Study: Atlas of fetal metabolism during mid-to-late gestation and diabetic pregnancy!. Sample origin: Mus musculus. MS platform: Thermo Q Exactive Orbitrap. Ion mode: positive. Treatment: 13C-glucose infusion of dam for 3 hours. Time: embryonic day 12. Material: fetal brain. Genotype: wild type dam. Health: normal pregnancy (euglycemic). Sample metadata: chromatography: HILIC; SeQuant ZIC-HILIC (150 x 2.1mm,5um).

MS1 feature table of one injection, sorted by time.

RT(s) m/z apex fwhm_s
1483 344.033 3.4e3 18
1483 180.113 3.3e3 32
1483 390.962 3.2e3 22
1483 230.210 2.9e3 18
1486 212.115 7.2e3 185
1486 258.278 4.5e3 68
1486 223.168 3.9e3 108
1486 209.060 3.9e3 29
1486 267.170 3.3e3 65
1486 327.076 3.3e3 29
1490 294.132 3.7e3 47
1490 205.143 3.2e3 58
1490 145.985 3.1e3 29
1494 269.210 3.9e3 58
1494 208.107 3.7e3 47
1494 361.174 2.8e3 18
1497 171.053 8.2e3 65
1497 409.243 7.2e3 236
1497 190.116 3.6e3 29
1497 347.195 3.3e3 104
1501 217.081 4.8e3 162
1504 144.080 4.2e3 22
1504 285.179 3.6e3 112
1504 199.132 3.1e3 25
1512 380.335 3.9e3 126
1512 141.102 3.8e3 133
1512 161.117 3.7e3 87
1515 240.135 3.7e3 80
1519 212.070 7.1e3 61
1519 171.103 4.5e3 132
1519 239.236 4.5e3 133
1519 422.183 4.1e3 83
1519 225.184 3.7e3 69
1522 230.247 5.7e4 43
1522 171.120 7.0e3 68
1522 138.091 3.7e3 25
1522 199.096 3.5e3 32
1522 287.220 3.3e3 18
1526 155.081 3.6e3 18
1526 141.065 3.5e3 75
